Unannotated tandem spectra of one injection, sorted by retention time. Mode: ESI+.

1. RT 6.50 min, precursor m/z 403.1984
70.0679 100 / 81.0288 20 / 102.0577 20 / 110.0747 80 / 115.0877 20
120.0691 20 / 155.0858 60 / 156.0797 40 / 175.1246 80 / 187.0777 40
201.1318 40 / 211.1106 40 / 231.1044 40 / 256.1445 40 / 274.1937 40
288.1314 40 / 306.1385 40 / 385.2195 40

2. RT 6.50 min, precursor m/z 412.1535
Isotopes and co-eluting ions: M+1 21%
70.0679 13 / 76.0219 7 / 76.9794 7 / 84.0457 7 / 87.0483 13
124.0766 13 / 130.0533 33 / 142.0530 13 / 149.0275 13 / 152.0745 20
170.0384 13 / 216.0893 100 / 234.1094 33 / 245.0702 20 / 283.1317 13
291.0851 13 / 337.1178 13 / 403.2388 13

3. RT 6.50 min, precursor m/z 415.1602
70.0691 40 / 71.0714 20 / 84.0792 20 / 85.0718 20 / 91.9283 20
110.0674 20 / 123.0580 20 / 126.8930 20 / 143.0413 40 / 155.0823 40
156.0797 20 / 162.0026 20 / 223.1620 40 / 295.1128 100 / 318.1680 40
358.1300 40 / 397.1465 40 / 398.1301 40

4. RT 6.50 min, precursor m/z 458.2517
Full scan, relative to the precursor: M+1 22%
70.0667 14 / 86.0990 9 / 115.0907 9 / 116.0713 14 / 147.0764 9
169.0685 9 / 172.1118 9 / 184.0796 9 / 197.1062 18 / 255.1536 9
269.1648 9 / 308.1507 14 / 315.1994 9 / 343.1829 23 / 361.2057 18
407.2419 14 / 410.2338 9 / 458.2531 100

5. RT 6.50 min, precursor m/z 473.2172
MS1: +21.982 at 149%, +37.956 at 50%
70.0703 13 / 84.0457 13 / 110.0762 19 / 126.0584 59 / 129.1062 13
156.0797 32 / 166.0686 13 / 204.0985 13 / 225.1061 19 / 235.0910 19
236.0854 19 / 252.1230 26 / 253.0992 76 / 263.1577 13 / 270.1340 100
316.1558 13 / 340.9294 13 / 458.2501 34

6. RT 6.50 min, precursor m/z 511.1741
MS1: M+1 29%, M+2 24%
54.9906 7 / 129.9555 7 / 147.0798 7 / 150.0157 7 / 171.9349 7
176.0782 7 / 177.0343 7 / 185.0476 7 / 231.0509 13 / 252.1163 13
253.1081 13 / 270.1271 20 / 272.0361 13 / 291.0540 13 / 374.1048 20
440.4597 13 / 473.2935 13 / 511.1703 100

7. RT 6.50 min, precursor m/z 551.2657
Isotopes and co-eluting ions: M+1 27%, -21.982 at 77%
134.8520 1 / 136.9227 1 / 141.9843 1 / 170.0091 1 / 193.9423 1
196.0205 1 / 197.0430 1 / 212.0530 1 / 216.0418 1 / 243.0634 1
244.1075 1 / 245.0416 1 / 338.1378 3 / 376.2117 3 / 422.2213 8
505.2774 3 / 511.1798 6 / 551.2702 100

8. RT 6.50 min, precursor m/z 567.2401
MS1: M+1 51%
40.9201 4 / 82.9414 4 / 130.0581 4 / 134.0893 4 / 151.9099 4
156.8004 4 / 160.1085 4 / 194.1283 4 / 208.2027 4 / 223.1998 4
243.0525 8 / 244.9734 4 / 282.1087 8 / 310.1894 16 / 337.2003 12
355.1919 8 / 551.2537 44 / 567.2426 100

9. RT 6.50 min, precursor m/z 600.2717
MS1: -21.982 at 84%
81.0124 11 / 169.0996 11 / 170.0347 11 / 170.9431 11 / 187.7935 11
208.0344 11 / 214.1250 11 / 236.1458 11 / 252.8198 11 / 257.1689 11
258.1231 11 / 285.1667 11 / 316.1583 100 / 355.3402 11 / 367.2916 11
371.2263 11 / 387.2026 21 / 453.2637 21

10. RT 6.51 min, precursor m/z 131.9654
41.0442 7 / 43.0296 13 / 44.0515 40 / 58.0662 10 / 62.9318 100
68.0510 45 / 84.0457 7 / 86.0624 35 / 90.0569 10

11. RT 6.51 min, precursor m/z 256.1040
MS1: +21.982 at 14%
62.9284 7 / 71.0773 7 / 86.0977 39 / 89.0647 10 / 98.9861 7
104.1095 100 / 112.0743 7 / 123.0564 10 / 124.0625 14 / 125.0050 59
166.0722 14 / 179.0163 7 / 184.0815 7 / 197.7914 7

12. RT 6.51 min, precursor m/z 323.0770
55.0532 4 / 70.0691 6 / 76.0415 4 / 81.0339 100 / 83.0643 4
84.0483 6 / 85.0407 6 / 92.0199 9 / 104.1110 4 / 127.0592 6
130.0533 20 / 131.0505 12 / 149.0447 6 / 177.0361 42 / 181.0679 6
185.0381 6 / 231.0445 9 / 296.8173 15

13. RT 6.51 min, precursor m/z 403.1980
70.0667 100 / 72.0821 50 / 86.0377 50 / 113.1077 50 / 127.0893 50
139.1750 25 / 141.0698 25 / 148.0598 25 / 155.0875 50 / 155.1943 25
158.1089 25 / 159.0770 25 / 209.1020 50 / 231.1129 50 / 284.1353 50
288.2197 50 / 306.1360 50 / 385.1451 50

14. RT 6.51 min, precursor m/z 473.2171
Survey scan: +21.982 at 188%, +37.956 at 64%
70.0656 13 / 110.0762 20 / 126.0632 26 / 156.0832 68 / 225.1230 13
227.1476 13 / 235.0888 33 / 236.0724 13 / 252.1163 64 / 253.1059 100
263.1532 20 / 270.1248 67 / 337.7193 13 / 340.9242 13 / 353.1633 20
358.2231 13 / 403.2360 13 / 473.2202 33

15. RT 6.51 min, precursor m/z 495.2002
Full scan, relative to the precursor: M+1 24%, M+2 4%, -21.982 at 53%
123.0580 3 / 238.0870 4 / 243.0985 3 / 245.1186 7 / 253.1059 3
270.1271 3 / 274.1262 3 / 275.0834 7 / 292.1147 4 / 341.1136 3
358.1300 39 / 375.1494 4 / 380.1883 3 / 473.2141 3 / 478.1888 3
495.2002 100

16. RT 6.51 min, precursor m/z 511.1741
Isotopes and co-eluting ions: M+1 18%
98.9847 20 / 119.1484 20 / 120.8495 20 / 127.1258 20 / 156.0797 20
177.0380 40 / 188.9238 20 / 189.7708 20 / 196.8320 20 / 213.7488 20
214.2134 20 / 226.0708 40 / 231.0488 20 / 358.1300 40 / 374.1021 80
383.2361 40 / 493.3318 40 / 495.1971 100

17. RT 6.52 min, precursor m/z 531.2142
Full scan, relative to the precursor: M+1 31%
215.0514 5 / 243.0525 5 / 256.1130 5 / 317.1736 5 / 327.1320 100
334.8174 5 / 345.1487 5 / 351.3723 5 / 385.0154 7 / 401.0433 5
511.1767 7 / 531.2221 35

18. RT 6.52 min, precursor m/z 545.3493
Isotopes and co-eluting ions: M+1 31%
70.0679 6 / 72.0833 6 / 86.0964 6 / 140.0700 6 / 170.0182 6
189.7863 6 / 199.1258 6 / 228.1760 6 / 234.9595 6 / 260.2023 17
327.1371 22 / 330.0923 11 / 381.2249 11 / 399.2301 11 / 527.1228 11
527.3455 17 / 531.3128 11 / 545.3434 100

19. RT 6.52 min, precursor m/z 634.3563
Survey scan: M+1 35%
62.9596 1 / 70.0703 1 / 112.0877 1 / 112.9165 1 / 154.1247 1
183.1351 1 / 185.0878 1 / 211.1514 3 / 220.1053 3 / 258.1299 1
311.1927 1 / 514.2921 4 / 527.3487 3 / 545.3467 4 / 572.3552 3
616.3435 3 / 632.3773 4 / 634.3474 100

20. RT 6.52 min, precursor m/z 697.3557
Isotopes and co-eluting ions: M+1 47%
70.0632 5 / 194.2047 5 / 220.9464 5 / 280.0941 5 / 284.1495 5
287.0780 5 / 296.2873 5 / 325.0003 5 / 330.0795 5 / 352.1340 5
390.0173 26 / 488.3470 10 / 497.3009 10 / 514.3112 10 / 599.3693 100
634.3615 50 / 645.1105 10 / 679.1113 10

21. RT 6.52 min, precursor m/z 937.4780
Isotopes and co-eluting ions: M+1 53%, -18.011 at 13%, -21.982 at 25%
105.0523 2 / 155.0770 2 / 187.1527 2 / 190.0341 2 / 209.0898 2
330.0897 2 / 357.0590 2 / 377.2101 2 / 390.0257 2 / 477.0309 2
599.3831 12 / 608.2062 2 / 614.0255 2 / 630.0505 2 / 696.8564 5
697.1273 5 / 697.3759 5 / 937.4851 100

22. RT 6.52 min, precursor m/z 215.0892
41.0397 50 / 56.0525 14 / 68.0511 14 / 70.0691 34 / 80.0552 14
81.0504 14 / 84.0471 59 / 96.0427 14 / 98.0682 14 / 108.0465 20
122.0747 100 / 123.0799 84 / 124.0845 20 / 132.0547 20 / 152.0902 20
154.0497 20 / 155.0596 20 / 195.0773 34

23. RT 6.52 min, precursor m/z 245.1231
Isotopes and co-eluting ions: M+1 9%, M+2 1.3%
70.0668 100

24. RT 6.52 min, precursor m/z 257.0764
70.0680 100 / 86.0990 8 / 136.0657 8

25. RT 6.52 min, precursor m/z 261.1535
55.0198 8 / 60.0817 8 / 70.0656 12 / 71.0703 8 / 84.0484 8
86.0625 8 / 88.0424 16 / 98.9889 8 / 100.0826 8 / 116.0880 8
118.0877 8 / 129.1063 8 / 136.0755 8 / 158.0277 8 / 173.9958 16
184.0664 12 / 215.1422 100 / 261.1532 76

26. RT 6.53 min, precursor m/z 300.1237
43.0545 11 / 45.0316 11 / 58.0223 11 / 70.0668 100 / 71.0703 11
81.0478 11 / 84.0432 11 / 86.0638 11 / 87.0995 11 / 88.0147 11
89.0634 11 / 94.8756 11 / 113.9223 23 / 121.1093 23 / 122.0763 23
133.0839 23 / 203.1099 46 / 214.9547 23

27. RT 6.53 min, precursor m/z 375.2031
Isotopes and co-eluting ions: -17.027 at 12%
70.0691 67 / 84.0806 67 / 85.0654 33 / 86.0625 33 / 92.0793 33
96.0468 33 / 100.1220 33 / 116.0411 33 / 122.0685 33 / 126.0617 33
129.1063 100 / 130.0870 67 / 141.1082 33 / 147.1225 33 / 149.0293 33
203.1180 67 / 259.0340 67 / 261.0396 67

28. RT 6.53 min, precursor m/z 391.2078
60.0458 9 / 70.0656 19 / 102.0563 5 / 112.0922 18 / 113.0734 5
115.0893 7 / 130.0678 9 / 149.0259 23 / 158.1001 21 / 175.1229 32
183.1238 5 / 199.0743 5 / 227.1286 5 / 245.1363 26 / 338.1586 7
361.2032 5 / 373.1977 22 / 391.2063 100

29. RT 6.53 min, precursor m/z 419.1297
57.0703 17 / 71.0857 11 / 90.0556 17 / 112.0847 6 / 113.0719 6
122.0732 100 / 126.0443 17 / 127.1496 6 / 129.1095 6 / 130.1078 11
139.0573 6 / 149.0293 11 / 158.0966 11 / 245.1341 11 / 298.0633 23
355.1868 11 / 373.2085 11 / 391.2091 28

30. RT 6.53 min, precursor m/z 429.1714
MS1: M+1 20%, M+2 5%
122.0747 100 / 156.0640 29 / 162.0277 4 / 179.0521 10 / 300.1267 38
308.1015 10 / 429.1747 61

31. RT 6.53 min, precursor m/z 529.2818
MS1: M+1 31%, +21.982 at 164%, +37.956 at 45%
70.0668 6 / 122.0747 55 / 143.0851 6 / 156.0640 21 / 169.0996 12
179.0577 6 / 181.0623 6 / 214.1230 9 / 219.1057 9 / 233.0699 6
256.1064 6 / 300.1194 22 / 308.0966 9 / 316.1634 100 / 382.2355 9
387.2055 24 / 429.1747 52 / 446.7380 9

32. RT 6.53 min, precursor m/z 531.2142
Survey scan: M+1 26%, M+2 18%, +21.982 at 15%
187.0816 4 / 229.1239 4 / 316.1659 9 / 327.1346 100 / 345.1489 6
401.0351 4 / 429.0408 4 / 456.1708 4 / 513.2029 4 / 529.2774 4
531.2159 20

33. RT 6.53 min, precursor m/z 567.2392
40.9129 5 / 72.9641 5 / 90.0462 5 / 156.0798 5 / 177.8674 5
202.8376 5 / 206.1012 5 / 213.2581 5 / 244.0615 5 / 245.1187 10
260.0574 5 / 265.0741 5 / 275.0765 5 / 307.1870 5 / 308.1089 10
310.1871 26 / 327.1448 10 / 567.2395 100

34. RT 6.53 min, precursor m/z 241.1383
71.9545 5 / 96.0703 11 / 98.9778 100 / 109.0803 23 / 110.0954 5
111.0619 5 / 126.1058 8 / 153.0727 8 / 170.0971 11 / 196.9800 5
223.9817 5

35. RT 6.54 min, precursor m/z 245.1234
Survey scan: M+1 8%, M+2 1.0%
70.0668 100

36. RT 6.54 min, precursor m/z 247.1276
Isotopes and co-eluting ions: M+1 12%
70.0668 100 / 71.0703 9

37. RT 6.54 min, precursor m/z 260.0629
42.0342 15 / 46.0674 9 / 60.0491 9 / 70.0680 31 / 71.0596 6
80.9770 9 / 84.0445 9 / 86.1042 6 / 88.0424 92 / 98.9889 100
104.1082 32 / 106.0530 6 / 115.0953 6 / 116.0759 9 / 127.0070 6
156.0657 6 / 158.1019 6 / 172.1138 6

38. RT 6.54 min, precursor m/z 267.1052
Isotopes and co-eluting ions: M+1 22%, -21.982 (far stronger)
70.0621 20 / 71.0608 20 / 74.0558 20 / 88.0437 40 / 90.9044 20
91.8677 20 / 95.0673 20 / 98.0613 20 / 98.9847 100 / 100.0741 20
104.1096 40 / 110.0763 20 / 112.0788 20 / 120.8326 20 / 122.0794 100
123.0783 40 / 127.0086 20 / 146.0506 40

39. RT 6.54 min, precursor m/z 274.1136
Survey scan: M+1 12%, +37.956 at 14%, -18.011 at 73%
42.0370 9 / 56.0493 9 / 76.0415 6 / 84.0445 74 / 85.0304 6
86.0964 9 / 88.0411 12 / 99.0589 100 / 102.0549 12 / 104.1124 15
107.0670 6 / 108.0465 6 / 125.0020 6 / 127.0498 9 / 130.0549 26
145.0654 24 / 153.0710 12 / 154.0515 6

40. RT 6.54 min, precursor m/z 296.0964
46.0664 80 / 55.9809 16 / 57.0745 16 / 59.0492 16 / 74.0631 16
75.8798 16 / 84.0458 32 / 86.0951 32 / 87.0431 32 / 103.0940 16
104.1082 100 / 107.0656 16 / 112.0803 16 / 113.0689 16 / 115.0395 32
146.9862 32 / 149.0293 64 / 223.9880 32

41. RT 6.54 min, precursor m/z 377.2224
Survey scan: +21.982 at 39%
70.0644 7 / 74.0619 75 / 84.0832 61 / 102.0620 7 / 129.1047 60
130.0902 42 / 147.1157 72 / 153.0675 9 / 158.0948 15 / 175.1229 37
185.0955 16 / 213.0960 9 / 230.1568 17 / 248.1689 45 / 282.1584 18
333.1943 9 / 359.2108 9 / 377.2266 100

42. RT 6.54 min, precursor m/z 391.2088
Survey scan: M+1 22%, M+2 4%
60.0458 18 / 70.0680 20 / 112.0892 17 / 116.0729 8 / 130.0662 15
149.0242 17 / 158.0966 32 / 175.1266 46 / 199.0763 10 / 227.1138 5
228.1040 5 / 245.1341 51 / 262.1512 6 / 343.1883 5 / 355.1894 6
361.1979 7 / 373.1977 24 / 391.2119 100

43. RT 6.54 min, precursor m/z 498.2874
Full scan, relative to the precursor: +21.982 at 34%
70.0632 5 / 75.9937 5 / 79.9132 5 / 112.0877 10 / 130.0646 10
158.0948 15 / 175.1266 15 / 199.0783 10 / 201.1319 10 / 210.0970 10
213.1247 15 / 245.1363 10 / 286.1621 32 / 338.1715 10 / 352.0709 10
373.1977 15 / 391.2091 39 / 498.2826 100

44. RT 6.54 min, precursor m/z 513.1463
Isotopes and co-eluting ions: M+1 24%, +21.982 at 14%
70.0668 5 / 72.9545 5 / 104.1110 11 / 112.0862 5 / 119.1592 5
136.0673 16 / 140.9113 5 / 146.9862 11 / 151.9966 5 / 184.0778 53
206.0629 16 / 250.0988 68 / 264.0523 100 / 280.1084 11 / 360.0743 50
378.0787 22 / 454.0871 16 / 498.2826 16

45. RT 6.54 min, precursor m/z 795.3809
86.0990 50 / 184.0797 50 / 187.0740 25 / 206.0568 50 / 210.0665 25
217.9299 25 / 229.0942 25 / 245.1187 25 / 250.1077 25 / 264.0523 50
288.0815 25 / 300.1657 25 / 313.0077 25 / 334.1365 25 / 378.0951 50
478.2536 50 / 601.3702 50 / 795.3915 100

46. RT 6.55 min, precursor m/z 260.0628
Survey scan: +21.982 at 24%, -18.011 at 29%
70.0303 18 / 72.0856 7 / 80.9731 7 / 86.0963 7 / 88.0424 62
96.0481 7 / 98.9875 100 / 104.1109 15 / 112.0430 7 / 116.0728 11
125.0034 11 / 127.0053 7 / 157.0468 11 / 158.1336 7 / 162.1081 7
172.1247 7 / 253.8956 7

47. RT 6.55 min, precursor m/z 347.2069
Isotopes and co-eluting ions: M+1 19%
70.0667 22 / 74.0630 15 / 84.0844 30 / 88.0424 15 / 98.9889 22
115.0364 15 / 129.1062 100 / 130.0580 7 / 139.0887 7 / 140.0101 7
141.1131 15 / 151.1037 7 / 175.1209 15 / 218.1600 15 / 243.0502 15
276.1682 15 / 312.0484 15 / 347.2038 15

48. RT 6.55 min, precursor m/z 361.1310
70.0679 60 / 84.0470 40 / 91.0411 40 / 100.0530 40 / 112.0876 60
116.0788 40 / 122.0746 60 / 126.0537 40 / 134.0616 60 / 142.0345 100
158.0929 60 / 170.0328 100 / 172.1191 60 / 175.1209 60 / 183.0818 60
184.0719 60 / 215.1193 60 / 245.0657 80

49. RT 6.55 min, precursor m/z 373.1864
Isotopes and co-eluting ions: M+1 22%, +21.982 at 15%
70.0667 100 / 84.0818 13 / 116.0788 13 / 127.0877 13 / 129.1062 94
130.0965 9 / 148.0614 13 / 155.0892 17 / 170.0255 9 / 172.0030 9
175.1227 13 / 181.1019 9 / 195.0810 9 / 198.1314 9 / 199.1158 9
209.0999 9 / 226.1172 9 / 240.1406 9

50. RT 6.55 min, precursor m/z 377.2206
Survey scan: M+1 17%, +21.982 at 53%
70.0667 21 / 74.0606 100 / 84.0831 69 / 101.1101 13 / 129.1046 82
130.0901 49 / 147.1139 64 / 153.0691 20 / 175.1227 44 / 185.0992 13
213.0897 21 / 230.1588 28 / 248.1687 57 / 259.1469 18 / 282.1559 41
333.2018 17 / 359.2025 19 / 377.2208 91

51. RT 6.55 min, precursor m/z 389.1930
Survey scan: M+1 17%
60.0588 6 / 70.0679 49 / 88.0384 14 / 100.0459 10 / 112.0891 8
115.0922 6 / 116.0728 21 / 129.1062 11 / 130.0981 6 / 158.1017 21
159.0822 8 / 175.1227 49 / 196.0775 8 / 255.1198 14 / 273.1335 29
371.1829 10 / 377.2181 8 / 389.1877 100

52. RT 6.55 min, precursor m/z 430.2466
42.0342 6 / 84.0818 24 / 101.0761 6 / 112.0474 6 / 122.0777 34
123.0782 39 / 129.1078 100 / 155.0857 8 / 156.0638 14 / 157.0714 20
186.1274 69 / 267.1487 8 / 297.1659 23 / 300.1216 15 / 301.1255 23
309.1086 11 / 333.1838 8 / 389.1905 11

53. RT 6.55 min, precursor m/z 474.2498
46.0664 6 / 70.0655 12 / 129.1046 25 / 186.1293 6 / 199.0980 6
210.1376 6 / 213.0876 6 / 230.1588 12 / 244.1711 6 / 260.1841 6
263.1440 9 / 264.1595 6 / 284.1305 6 / 297.1732 6 / 323.1886 6
387.1692 18 / 430.1648 9 / 474.2477 100

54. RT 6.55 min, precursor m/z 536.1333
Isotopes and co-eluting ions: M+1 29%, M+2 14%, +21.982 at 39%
74.0062 13 / 147.0679 26 / 151.0519 20 / 155.0332 13 / 174.0364 13
221.0904 20 / 258.0621 54 / 260.0753 77 / 281.0545 42 / 326.9768 20
333.0786 41 / 358.0740 100 / 415.0468 54 / 433.0992 85 / 436.2343 20
461.1154 26 / 474.2600 33 / 503.1281 20

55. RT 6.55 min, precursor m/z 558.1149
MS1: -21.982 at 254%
65.0395 40 / 154.1037 20 / 174.0272 20 / 180.0972 100 / 181.0981 40
231.8055 20 / 244.0481 20 / 258.0621 40 / 260.0753 40 / 264.7880 20
267.0683 40 / 292.0449 40 / 333.0299 60 / 355.0646 40 / 358.0660 40
458.0965 100 / 483.0999 40 / 501.0970 60

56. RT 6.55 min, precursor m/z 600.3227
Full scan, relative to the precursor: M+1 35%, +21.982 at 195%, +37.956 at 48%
70.0667 4 / 169.1013 6 / 214.1249 7 / 257.1688 4 / 285.1619 14
316.1631 100 / 382.2324 4 / 387.1996 6 / 453.2695 6 / 458.2469 4
558.1281 4 / 600.3190 26

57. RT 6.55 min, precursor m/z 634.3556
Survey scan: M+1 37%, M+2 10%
77.0780 1 / 78.9187 1 / 92.0968 1 / 121.0226 1 / 154.9562 1
168.8529 1 / 177.1670 1 / 179.9595 1 / 193.9011 1 / 204.7977 1
214.1270 1 / 316.1656 4 / 472.3918 2 / 514.3333 4 / 600.2880 2
616.3572 2 / 632.4124 2 / 634.3541 100

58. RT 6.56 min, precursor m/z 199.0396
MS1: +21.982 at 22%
56.9673 33 / 59.9434 33 / 65.0565 33 / 71.0619 33 / 76.9177 33
81.0566 33 / 83.0630 33 / 85.9308 33 / 95.0439 33 / 97.0534 33
98.0431 33 / 99.0140 33 / 99.9827 33 / 110.0732 33 / 123.0392 33
126.9705 33 / 140.0600 100 / 165.0613 67

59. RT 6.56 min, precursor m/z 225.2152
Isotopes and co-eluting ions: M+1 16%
44.0496 8 / 62.9306 4 / 68.0498 8 / 70.0679 17 / 72.0689 4
79.0536 4 / 80.0526 4 / 82.0720 8 / 83.0028 8 / 84.0457 4
94.0682 8 / 96.0826 100 / 98.1016 4 / 98.9343 4 / 101.0182 8
122.0995 8 / 139.1301 17 / 208.1904 8

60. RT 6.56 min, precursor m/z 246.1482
44.0487 12 / 60.0566 9 / 70.0667 100 / 71.0702 54 / 112.0906 7
116.0728 14 / 158.0965 18 / 175.1190 15

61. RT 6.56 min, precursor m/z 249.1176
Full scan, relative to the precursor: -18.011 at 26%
41.0379 7 / 56.0503 15 / 70.0667 12 / 71.0702 5 / 74.0606 59
84.0457 100 / 85.0277 5 / 86.0976 5 / 102.0563 30 / 112.0817 7
120.0659 15 / 130.0564 10 / 136.0590 5 / 140.0783 5 / 162.0347 5
175.1264 5 / 186.0775 5

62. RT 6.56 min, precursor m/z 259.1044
45.0363 6 / 60.0828 10 / 61.0881 6 / 70.0679 10 / 84.0444 13
86.1015 16 / 87.1020 16 / 98.9861 10 / 104.1081 85 / 105.1128 100
110.0747 6 / 125.0034 100 / 126.0063 13 / 166.0722 6 / 167.0734 6
172.0012 13 / 172.9923 6 / 185.0762 13

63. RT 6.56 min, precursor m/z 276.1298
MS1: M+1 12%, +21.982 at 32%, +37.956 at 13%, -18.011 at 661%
44.0524 12 / 83.0643 19 / 84.0470 100 / 101.0733 6 / 102.0591 19
129.0710 5 / 130.0532 34 / 147.0832 5 / 148.0631 11 / 167.0861 5
241.0867 5 / 258.1118 7

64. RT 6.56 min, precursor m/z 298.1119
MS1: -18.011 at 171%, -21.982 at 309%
60.9442 33 / 70.0667 33 / 83.0604 33 / 84.0444 100 / 101.9867 33
109.0494 33 / 110.0762 67 / 123.0642 67 / 136.0656 100 / 151.0554 100
152.0363 67 / 166.1048 67 / 169.0556 100 / 193.1133 67 / 205.0633 67
239.1224 100 / 253.0901 67 / 298.1140 67

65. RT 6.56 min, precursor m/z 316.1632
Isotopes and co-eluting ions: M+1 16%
70.0679 100 / 141.1098 17 / 148.0648 9

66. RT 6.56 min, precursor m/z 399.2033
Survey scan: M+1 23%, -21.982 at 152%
70.0679 60 / 84.0470 5 / 97.0313 12 / 102.0577 26 / 111.0470 5
116.0743 30 / 127.0893 12 / 136.0656 27 / 145.0382 5 / 155.0874 100
227.1115 37 / 250.1030 43 / 256.1309 30 / 284.1375 75 / 298.1067 7
302.1409 7 / 340.9370 7 / 399.2047 12

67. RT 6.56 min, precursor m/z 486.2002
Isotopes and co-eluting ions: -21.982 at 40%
48.9468 33 / 70.0644 100 / 86.0976 33 / 102.0591 33 / 104.1138 33
107.0335 33 / 116.0743 67 / 123.9717 33 / 127.0893 33 / 136.0672 67
155.0804 67 / 250.1075 67 / 266.0839 67 / 284.1423 67 / 331.1271 100
366.1476 100 / 469.1718 67 / 469.3209 67

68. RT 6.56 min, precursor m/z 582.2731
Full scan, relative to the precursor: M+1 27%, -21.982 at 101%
97.0424 2 / 105.8750 2 / 156.0814 2 / 161.0773 2 / 177.0248 2
184.0796 5 / 199.0682 2 / 213.1307 5 / 225.1124 2 / 226.0791 2
258.0688 2 / 266.0564 2 / 274.1913 2 / 274.3100 2 / 276.0678 2
277.0400 2 / 486.1969 5 / 582.2757 100

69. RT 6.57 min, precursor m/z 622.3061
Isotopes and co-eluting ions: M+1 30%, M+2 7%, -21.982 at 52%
120.0105 1 / 136.9506 1 / 158.8590 1 / 221.0131 1 / 231.2667 1
253.1035 1 / 262.2761 1 / 279.1516 1 / 296.7058 1 / 310.1893 1
315.0695 1 / 320.7426 1 / 329.3240 1 / 331.2856 1 / 367.4531 1
493.2473 2 / 582.2859 3 / 622.3134 100

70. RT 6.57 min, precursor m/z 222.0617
54.9895 12 / 56.9652 6 / 60.0457 6 / 64.9284 6 / 71.9579 6
74.0279 6 / 82.0567 6 / 87.0416 6 / 96.9966 12 / 98.9790 100
119.0440 6 / 131.0664 6 / 138.1042 6 / 147.0320 6 / 147.1803 6
153.8577 6 / 193.7816 6 / 205.0973 6

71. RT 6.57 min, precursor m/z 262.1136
43.0424 12 / 70.0337 24 / 71.0761 12 / 84.0457 36 / 85.0303 24
86.0989 61 / 87.0574 36 / 88.0410 24 / 98.9790 36 / 129.0693 24
130.0515 100 / 136.0425 61 / 139.0571 24 / 142.0411 36 / 158.9545 24
164.0354 24 / 184.9748 100 / 185.0799 24

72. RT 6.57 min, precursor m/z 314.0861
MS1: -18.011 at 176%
54.8978 100 / 69.0306 50 / 70.0690 50 / 89.0420 50 / 91.0558 50
97.0520 100 / 104.9903 50 / 110.0761 50 / 116.0697 50 / 126.0488 50
136.0376 50 / 141.0413 50 / 147.0609 50 / 150.1154 50 / 182.0866 50
184.9748 50 / 189.0723 50 / 214.9523 100

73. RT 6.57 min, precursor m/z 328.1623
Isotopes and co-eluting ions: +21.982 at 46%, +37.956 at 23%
57.0723 12 / 70.0678 100 / 98.9916 31 / 110.0761 19 / 116.0742 31
125.0741 12 / 156.0830 19 / 167.0878 12 / 180.0725 12 / 181.0696 12
185.0971 25 / 193.9910 12 / 196.0695 12 / 207.9957 12 / 213.0957 12
231.1020 19 / 283.0440 12 / 293.1216 12

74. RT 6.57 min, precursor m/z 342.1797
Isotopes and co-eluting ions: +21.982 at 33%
41.0388 4 / 45.9091 4 / 53.0385 9 / 70.0655 100 / 82.0529 4
84.0418 9 / 93.0513 9 / 97.0257 9 / 98.0667 9 / 98.9147 4
106.1382 9 / 113.0343 9 / 116.0742 31 / 181.1112 13 / 199.1157 73
209.0997 13 / 227.1092 38 / 245.1205 28

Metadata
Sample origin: Homo sapiens
MS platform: ABI Sciex 6600 TripleTOF
Material: breast cancer cells
Genotype: wild type
Strain: MCF-7
Sample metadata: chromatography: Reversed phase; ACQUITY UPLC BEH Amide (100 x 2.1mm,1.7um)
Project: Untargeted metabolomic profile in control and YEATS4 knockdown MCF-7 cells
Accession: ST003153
